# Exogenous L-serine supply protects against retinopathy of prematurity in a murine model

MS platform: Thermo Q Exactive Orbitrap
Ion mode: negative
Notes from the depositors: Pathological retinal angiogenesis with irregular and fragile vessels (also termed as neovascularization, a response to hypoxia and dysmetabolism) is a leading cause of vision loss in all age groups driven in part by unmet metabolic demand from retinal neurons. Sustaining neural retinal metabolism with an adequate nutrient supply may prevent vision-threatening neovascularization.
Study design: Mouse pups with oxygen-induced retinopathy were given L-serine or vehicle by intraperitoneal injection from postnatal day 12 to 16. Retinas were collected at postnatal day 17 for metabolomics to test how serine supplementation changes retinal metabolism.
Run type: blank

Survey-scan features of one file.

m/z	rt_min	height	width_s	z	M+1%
78.384	10.88	5.6e3	21	-	-
191.018	10.90	1.7e4	25	-	-
313.930	10.90	1.7e4	196	-	-
181.070	10.90	1.1e4	16	-	-
175.061	10.93	1.5e4	15	-	-
149.046	10.93	1.2e4	19	-	-
161.008	10.93	1.2e4	7	-	-
187.061	10.93	1.1e4	10	-	-
106.020	10.93	7.4e3	18	-	-
212.093	10.93	6.3e3	15	-	-
173.961	10.93	5.9e3	42	-	-
168.004	10.93	5.6e3	209	-	-
173.082	10.97	1.0e4	15	-	-
161.046	10.97	1.0e4	10	-	-
119.024	10.97	7.9e3	15	-	-
135.066	10.97	7.3e3	8	-	-
142.040	10.97	6.8e3	14	-	-
169.051	10.97	6.7e3	16	-	-
155.035	10.97	6.4e3	14	-	-
158.071	10.97	6.1e3	10	-	-
182.996	10.97	5.8e3	7	-	-
230.104	10.97	5.7e3	12	-	-
256.960	10.99	2.9e4	196	-	-
268.907	10.99	1.0e4	155	-	-
136.862	11.04	6.4e3	26	-	-
136.935	11.06	1.3e4	195	-	-
154.981	11.06	8.5e3	22	-	-
187.061	11.06	7.2e3	7	-	-
84.699	11.06	6.4e3	45	-	-
178.933	11.09	7.9e3	58	-	-
256.902	11.09	6.5e3	88	-	-
168.947	11.11	1.5e4	139	-	-
322.885	11.11	6.0e3	113	-	-
221.895	11.11	5.4e3	30	-	-
94.996	11.13	2.6e4	16	-	-
174.961	11.13	2.1e4	200	-	-
267.071	11.13	1.7e4	40	-	-
196.935	11.13	8.7e3	73	-	-
76.981	11.13	7.1e3	26	-	-
234.931	11.15	3.0e4	193	-	-
188.964	11.15	1.8e4	199	-	-
294.887	11.15	1.4e4	198	-	-
277.144	11.15	7.9e3	25	-	-
168.026	11.18	1.4e4	11	-	-
128.034	11.18	1.3e4	23	-	-
178.962	11.18	5.5e3	127	-	-
172.916	11.20	1.6e4	30	-	-
229.011	11.20	1.5e4	16	-	-
228.914	11.20	1.4e4	141	-	-
102.055	11.20	1.4e4	34	-	-
171.005	11.20	1.3e4	8	-	-
78.384	11.20	6.9e3	23	-	-
181.013	11.22	2.4e4	7	-	-
152.058	11.22	2.2e4	10	-	-
254.906	11.22	1.6e4	178	-	-
168.979	11.22	1.2e4	160	-	-
200.958	11.22	1.0e4	5	-	-
137.023	11.22	9.9e3	10	-	-
154.911	11.22	8.4e3	65	-	-
276.931	11.22	7.7e3	109	-	-
76.957	11.22	7.5e3	36	-	-
84.699	11.22	6.3e3	46	-	-
116.898	11.22	5.5e3	25	-	-
117.018	11.25	2.0e4	8	-	-
200.985	11.29	2.9e4	8	-	-
103.002	11.29	1.8e4	12	-	-
154.011	11.29	1.3e4	23	-	-
216.921	11.31	1.5e4	16	-	-
88.039	11.31	1.4e4	25	-	-
149.046	11.31	1.2e4	8	-	-
354.865	11.31	6.6e3	162	-	-
113.023	11.31	5.4e3	22	-	-
205.070	11.34	1.6e4	29	-	-
238.888	11.34	8.9e3	63	-	-
118.992	11.36	8.5e3	66	-	-
94.963	11.38	2.6e4	39	-	-
134.016	11.38	9.9e3	37	-	-
152.985	11.38	8.3e3	15	-	-
166.997	11.38	7.3e3	5	-	-
108.055	11.41	1.1e4	46	-	-
211.073	11.41	1.1e4	12	-	-
212.093	11.41	9.8e3	35	-	-
188.093	11.41	6.8e3	30	-	-
239.104	11.41	6.2e3	47	-	-
108.038	11.43	1.5e4	41	-	-
146.035	11.43	1.2e4	32	-	-
162.077	11.43	9.0e3	47	-	-
199.072	11.43	8.7e3	16	-	-
237.088	11.43	8.5e3	32	-	-
137.045	11.43	8.2e3	24	-	-
148.061	11.43	6.4e3	35	-	-
146.054	11.43	5.8e3	40	-	-
122.071	11.43	5.2e3	53	-	-
221.029	11.45	2.6e4	199	-	-
71.013	11.45	6.6e3	50	-	-
347.039	11.47	1.0e4	10	-	-
256.913	11.50	8.2e3	109	-	-
166.956	11.52	7.1e3	75	-	-
118.050	11.54	1.3e4	18	-	-
134.046	11.54	9.5e3	57	-	-
